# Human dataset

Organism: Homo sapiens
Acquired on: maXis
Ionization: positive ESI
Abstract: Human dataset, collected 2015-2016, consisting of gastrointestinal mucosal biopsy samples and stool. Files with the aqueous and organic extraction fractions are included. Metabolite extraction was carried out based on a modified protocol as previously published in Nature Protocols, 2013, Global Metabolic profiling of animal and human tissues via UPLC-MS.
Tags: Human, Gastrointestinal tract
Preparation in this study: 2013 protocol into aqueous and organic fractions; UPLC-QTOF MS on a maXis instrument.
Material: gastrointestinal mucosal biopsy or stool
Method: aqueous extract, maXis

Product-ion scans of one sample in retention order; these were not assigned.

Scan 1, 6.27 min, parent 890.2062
110.0712 (29)
120.0824 (47)
121.0860 (21)
129.1024 (100)
136.0748 (61)
143.1175 (28)
159.0930 (34)
167.1101 (22)
199.1093 (24)
203.0621 (33)
213.0901 (24)
227.1774 (28)
329.1674 (23)
340.1599 (27)
362.1995 (23)
369.1748 (32)
379.1894 (21)
560.2018 (23)

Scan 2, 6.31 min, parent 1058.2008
120.0799 (47)
129.1012 (100)
130.0648 (37)
159.0903 (26)
168.0648 (26)
187.0717 (27)
209.0899 (24)
227.0997 (26)
228.1659 (26)
233.1667 (26)
243.1338 (36)
261.1590 (33)
314.1693 (35)
341.1400 (24)
376.1636 (33)
411.1852 (33)
429.1965 (35)
1016.0231 (44)

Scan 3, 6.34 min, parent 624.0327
455.9859 (3)
475.9921 (3)
477.9891 (5)
540.0053 (13)
558.0154 (4)
622.0295 (100)

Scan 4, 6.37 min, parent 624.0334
393.9699 (5)
455.9866 (3)
475.9928 (4)
477.9892 (6)
540.0059 (13)
558.0150 (5)
622.0292 (100)

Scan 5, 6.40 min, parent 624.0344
393.9691 (3)
475.9937 (3)
477.9877 (5)
540.0046 (14)
558.0164 (5)
622.0297 (100)

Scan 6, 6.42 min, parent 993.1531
120.0801 (58)
129.1020 (100)
136.0758 (21)
183.1121 (16)
187.1075 (84)
215.1010 (50)
228.1707 (35)
229.1170 (14)
231.0596 (16)
231.1705 (16)
233.1642 (25)
243.1348 (22)
244.0917 (31)
261.1579 (15)
326.1368 (15)
347.1014 (16)
356.2290 (14)
462.1292 (17)

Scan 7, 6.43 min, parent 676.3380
110.0692 (51)
110.0935 (25)
120.0800 (47)
129.1018 (100)
136.0766 (30)
143.1192 (26)
183.1216 (29)
186.0847 (24)
187.1411 (25)
189.0875 (28)
195.1135 (31)
216.0963 (28)
230.1131 (28)
231.1221 (24)
242.1815 (35)
355.1942 (25)
454.2116 (36)
524.3407 (29)

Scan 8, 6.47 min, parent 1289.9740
120.0800 (69)
129.1025 (100)
187.1083 (18)
201.1220 (27)
211.1051 (19)
215.1023 (21)
228.1697 (39)
231.1698 (24)
233.1635 (51)
243.1345 (25)
244.0937 (30)
261.1570 (32)
326.1331 (22)
356.2298 (28)
357.1784 (18)
358.1810 (20)
390.1992 (42)
915.9842 (17)

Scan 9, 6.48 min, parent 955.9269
104.0532 (22)
110.0733 (21)
120.0797 (57)
129.1012 (100)
136.0754 (36)
159.0915 (33)
166.0588 (32)
184.1099 (31)
201.1138 (24)
213.0868 (47)
226.1199 (31)
226.1581 (23)
235.1133 (25)
237.1319 (72)
284.1231 (44)
340.1470 (23)
350.2183 (47)
578.3111 (45)

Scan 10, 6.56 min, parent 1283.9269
101.0718 (24)
110.0711 (31)
120.0798 (100)
129.1017 (76)
132.1019 (24)
136.0755 (92)
167.0793 (27)
183.1121 (26)
189.1215 (54)
191.1180 (31)
201.1225 (24)
284.1227 (56)
678.1129 (29)
684.8602 (46)
685.1182 (30)
730.6328 (23)
912.4739 (31)
973.8604 (24)

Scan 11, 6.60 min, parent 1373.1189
101.0723 (36)
110.0708 (45)
120.0820 (87)
129.1016 (100)
136.0752 (65)
171.1128 (32)
185.0905 (35)
189.1237 (74)
200.0976 (32)
284.1257 (58)
370.2082 (32)
628.5294 (34)
684.6124 (42)
685.1079 (38)
685.3617 (37)
818.4141 (38)
875.1435 (38)
912.4749 (37)

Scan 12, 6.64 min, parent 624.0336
393.9704 (4)
475.9918 (4)
477.9885 (6)
540.0053 (14)
558.0150 (4)
622.0292 (100)
